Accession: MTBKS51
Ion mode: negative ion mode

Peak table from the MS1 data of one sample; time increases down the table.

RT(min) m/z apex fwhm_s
17.00 1119.821 7.1e0 5
17.01 125.928 2.1e1 8
17.01 637.145 1.2e1 4
17.01 805.614 1.9e1 5
17.02 120.896 9.4e0 7
17.03 485.280 3.9e1 20
17.03 263.166 2.7e1 7
17.03 114.933 1.7e1 9
17.03 235.822 1.6e1 4
17.03 132.866 1.6e1 7
17.03 1339.050 6.1e0 4
17.04 132.869 1.7e1 8
17.05 201.856 3.8e1 10
17.05 903.663 1.3e1 11
17.05 627.452 1.1e1 3
17.06 182.990 1.7e1 5
17.06 299.255 7.2e0 5
17.06 698.505 3.0e1 4
17.07 683.493 3.9e1 8
17.07 805.626 2.7e1 9
17.07 137.890 1.2e1 6
17.07 708.522 8.1e0 7
17.08 135.896 3.7e1 9
17.08 1001.251 1.6e1 4
17.08 902.668 1.1e1 5
17.09 713.175 3.0e1 10
17.09 118.900 2.6e1 17
17.09 184.866 2.2e1 11
17.09 114.935 1.6e1 7
17.09 637.153 1.5e1 4
17.09 137.893 1.3e1 4
17.10 692.531 3.6e1 5
17.10 653.470 2.2e1 3
17.11 184.862 2.3e1 15
17.11 720.537 7.1e0 4
17.12 669.491 2.1e1 4
17.12 1338.010 1.0e1 7
17.12 339.203 1.3e1 4
17.12 219.822 1.0e1 4
17.12 438.335 8.8e0 4
17.13 901.688 1.8e1 4
17.14 698.513 2.1e1 6
17.14 293.175 1.5e1 10
17.15 120.898 1.3e1 4
17.16 468.347 1.2e1 3
17.17 653.482 2.5e1 6
17.17 390.911 8.8e0 3
17.17 637.153 8.1e0 6
17.18 926.219 2.4e1 4
17.18 649.255 1.1e1 4
17.19 805.606 2.3e1 3
17.19 599.360 2.0e1 5
17.19 685.503 1.5e1 4
17.20 797.538 3.7e1 6
17.20 572.427 2.8e1 9
17.20 528.442 1.2e1 3
17.20 265.159 1.0e1 5
17.21 201.862 3.1e1 5
17.21 759.630 1.1e1 4
17.22 236.817 2.4e1 4
17.22 823.556 1.3e1 6
17.22 824.530 1.1e1 4
17.23 218.826 3.6e1 8
17.23 805.632 2.4e1 6
17.23 325.185 1.9e1 10
17.23 197.856 1.4e1 6
17.23 202.857 1.2e1 7
17.23 795.570 7.2e0 3
17.24 473.259 2.0e1 3
17.24 114.932 1.2e1 4
17.25 698.491 1.8e1 4
17.25 235.817 1.2e1 3
17.26 406.267 4.0e1 20
17.26 182.984 1.7e1 5
17.26 132.989 1.4e1 2
17.26 685.474 1.3e1 4
17.26 727.492 1.2e1 4
17.27 201.856 3.8e1 23
17.27 485.291 3.8e1 3
17.28 1180.840 1.5e1 4
17.28 1001.282 1.1e1 7
17.28 486.282 9.5e0 5
17.28 801.560 8.1e0 3
17.28 249.155 7.1e0 4
17.29 655.443 1.1e1 3
17.30 125.932 1.6e1 9
17.31 700.508 2.1e1 11
17.31 723.558 1.4e1 5
17.31 150.889 1.4e1 6
17.31 368.964 1.2e1 5
17.32 114.935 1.6e1 3
17.34 645.525 2.7e1 8
17.34 585.408 1.2e1 4
17.34 469.337 5.1e0 3
17.34 805.617 3.2e1 17
17.34 236.817 2.1e1 3
17.34 735.548 1.2e1 5
17.34 368.977 9.1e0 5
17.35 102.935 1.4e1 23
17.35 723.531 1.4e1 5
17.35 737.554 1.2e1 7
17.35 919.702 1.1e1 5
17.37 719.551 2.2e1 6
17.37 168.994 9.1e0 5
17.38 473.267 2.0e1 4
17.38 486.284 1.1e1 4
17.38 223.839 5.1e0 6
17.39 797.547 3.7e1 4
17.39 138.897 9.1e0 9
17.40 132.867 2.1e1 13
17.40 325.176 1.9e1 4
17.40 803.576 1.0e1 4
17.40 927.250 1.0e1 6
17.41 137.888 1.5e1 8
17.41 178.848 1.3e1 8
17.41 708.542 7.1e0 3
17.42 466.342 4.1e1 5
17.42 102.932 1.4e1 7
17.43 406.266 3.3e1 4
17.43 114.937 1.5e1 4
17.43 713.493 1.5e1 6
17.44 218.825 3.3e1 10
17.44 197.859 1.3e1 3
17.45 700.489 1.7e1 5
17.45 118.932 9.5e0 8
17.45 899.664 1.3e1 6
17.45 132.990 1.0e1 10
17.46 713.181 2.8e1 14
17.46 263.167 2.8e1 7
17.46 713.505 2.1e1 11
17.46 425.112 1.3e1 6
17.46 145.924 1.2e1 13
17.47 819.524 3.4e1 3
17.47 763.570 3.2e1 23
17.47 625.479 1.7e1 4
17.47 886.675 1.3e1 4
17.49 925.227 3.1e1 17
17.49 692.523 2.9e1 5
17.49 765.582 1.7e1 8
17.49 390.908 1.3e1 5
17.49 639.474 1.1e1 4
17.50 921.694 5.1e0 4
17.51 735.514 1.1e1 4
17.51 178.845 1.0e1 4
17.52 915.646 3.3e1 6
17.52 885.677 2.6e1 10
17.52 764.572 2.6e1 7
17.52 645.542 2.0e1 4
17.53 118.900 2.7e1 8
17.53 887.665 2.5e1 7
17.54 737.592 1.6e1 3
17.54 668.502 1.5e1 4
17.54 102.937 1.4e1 9
17.54 655.468 1.3e1 5
17.54 249.151 5.1e0 3
17.55 697.499 3.6e1 4
17.55 916.662 2.8e1 7
17.55 197.811 8.5e0 3
17.56 789.197 1.2e1 4
17.56 1353.001 8.1e0 5
17.56 701.524 7.1e0 6
17.56 234.815 3.9e1 4
17.57 915.662 3.3e1 3
17.57 671.490 3.0e1 7
17.57 135.896 2.9e1 9
17.57 137.895 1.1e1 9
17.57 118.926 1.1e1 5
17.58 325.184 1.8e1 7
17.58 698.494 1.8e1 4
17.58 901.657 1.7e1 3
17.58 791.595 1.0e1 3
17.59 263.163 2.9e1 3
17.59 871.654 1.2e1 4
17.60 221.802 3.2e1 4
17.60 572.439 2.6e1 4
17.60 312.736 2.5e1 3
17.60 368.980 1.7e1 4
17.60 667.505 1.2e1 6
17.61 686.517 2.0e1 3
17.61 684.494 1.7e1 3
17.61 132.926 1.6e1 4
17.61 885.658 2.4e1 3
17.61 693.521 1.8e1 8
17.63 136.865 3.5e1 5
17.63 132.922 1.6e1 6
17.63 127.895 9.4e0 4
17.64 485.284 3.6e1 12
17.64 473.261 2.0e1 4
17.64 668.530 9.1e0 8
17.65 339.208 1.2e1 4
17.66 670.505 3.8e1 8
17.66 125.928 2.6e1 12
17.66 709.563 1.7e1 6
17.66 141.923 1.6e1 7
17.66 312.845 8.1e0 5
17.67 653.495 2.3e1 5
17.67 711.523 2.2e1 6
17.68 925.245 2.1e1 6
17.68 102.932 1.4e1 9
17.69 481.335 4.2e1 8
